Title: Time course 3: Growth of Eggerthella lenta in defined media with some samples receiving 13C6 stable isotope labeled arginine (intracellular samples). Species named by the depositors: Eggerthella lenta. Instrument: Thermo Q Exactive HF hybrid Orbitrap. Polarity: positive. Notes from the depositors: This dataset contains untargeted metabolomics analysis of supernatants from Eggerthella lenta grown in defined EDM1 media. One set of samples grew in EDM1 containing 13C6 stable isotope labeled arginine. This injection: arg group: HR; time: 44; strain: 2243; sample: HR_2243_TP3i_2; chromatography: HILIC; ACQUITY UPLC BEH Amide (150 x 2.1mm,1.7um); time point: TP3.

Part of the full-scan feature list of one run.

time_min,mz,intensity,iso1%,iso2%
9.44,721.534,1.5e5,-,-
9.44,158.092,1.4e5,-,-
9.44,136.146,1.3e5,-,-
9.44,540.400,1.0e5,-,-
9.44,90.318,1.0e5,-,-
9.45,70.065,2.8e5,-,-
9.45,61.059,2.2e5,-,-
9.45,383.253,8.9e4,-,-
9.45,232.114,8.4e4,-,-
9.45,134.111,5.7e4,-,-
9.46,180.457,3.6e5,-,-
9.46,181.825,3.5e5,-,-
9.46,93.574,4.6e4,-,-
9.46,98.961,4.6e4,-,-
9.47,181.119,3.5e5,-,-
9.47,117.104,2.7e5,-,-
9.47,89.090,2.4e5,-,-
9.50,119.069,3.7e5,-,-
9.50,142.004,2.5e5,-,-
9.50,105.045,2.2e5,-,-
9.50,301.098,1.4e5,-,-
9.50,132.115,1.2e5,-,-
9.50,197.167,6.6e4,-,-
9.50,78.042,6.3e4,-,-
9.51,119.086,8.2e4,-,-
9.51,111.055,6.7e4,-,-
9.51,419.316,6.5e4,-,-
9.52,158.081,6.7e4,-,-
9.52,158.096,5.3e4,-,-
9.52,126.055,4.8e4,-,-
9.53,110.071,7.4e5,-,-
9.53,153.133,2.3e5,-,-
9.53,162.097,1.3e5,-,-
9.53,214.119,1.2e5,-,-
9.54,129.102,3.1e5,-,-
9.54,169.095,2.3e5,-,-
9.54,198.177,2.3e5,-,-
9.54,104.071,1.4e5,-,-
9.54,148.110,9.7e4,-,-
9.54,259.148,9.3e4,-,-
9.54,174.128,7.3e4,-,-
9.54,233.122,6.8e4,-,-
9.54,165.096,5.1e4,-,-
9.55,87.092,4.4e5,-,-
9.55,196.159,1.7e5,-,-
9.55,214.057,1.0e5,-,-
9.55,228.197,9.3e4,-,-
9.55,101.107,8.1e4,-,-
9.55,186.149,6.7e4,-,-
9.55,76.039,5.5e4,-,-
9.55,146.027,5.3e4,-,-
9.55,140.962,5.0e4,-,-
9.55,584.358,4.3e4,-,-
9.56,214.146,4.2e5,13,-
9.56,120.713,9.9e4,-,-
9.56,562.344,7.4e4,-,-
9.56,106.050,6.6e4,-,-
9.56,196.119,5.9e4,-,-
9.56,371.316,4.5e4,-,-
9.57,102.093,6.8e5,-,-
9.57,70.065,6.5e5,-,-
9.57,214.109,3.8e5,-,-
9.57,136.107,3.5e5,-,-
9.57,270.204,2.6e5,-,-
9.57,103.077,2.0e5,-,-
9.57,73.075,1.7e5,-,-
9.57,274.217,1.4e5,-,-
9.57,134.094,1.2e5,-,-
9.57,238.039,1.1e5,-,-
9.57,140.108,1.4e5,-,-
9.58,122.091,7.9e4,-,-
9.58,240.039,7.2e4,-,-
9.58,101.090,5.2e4,-,-
9.58,75.063,5.1e4,-,-
9.59,122.084,5.9e5,-,-
9.59,493.157,1.3e5,-,-
9.59,97.076,1.3e5,-,-
9.59,395.180,1.3e5,-,-
9.59,427.117,1.3e5,-,-
9.59,121.463,1.0e5,-,-
9.59,120.714,9.9e4,-,-
9.59,197.167,6.8e4,-,-
9.59,138.574,6.7e4,-,-
9.59,118.097,6.3e4,-,-
9.59,92.089,6.1e4,-,-
9.60,160.096,3.7e5,-,-
9.60,179.124,1.7e5,-,-
9.60,138.571,1.5e5,-,-
9.60,137.660,1.2e5,-,-
9.60,214.141,1.2e5,-,-
9.60,331.141,1.0e5,-,-
9.60,329.140,8.8e4,-,-
9.60,258.073,6.6e4,-,-
9.60,120.474,5.0e4,-,-
9.62,215.104,1.3e5,-,-
9.63,95.049,3.6e5,-,-
9.63,214.030,3.4e5,-,-
9.63,214.112,2.6e5,-,-
9.63,198.177,2.1e5,-,-
9.64,90.055,5.3e5,-,-
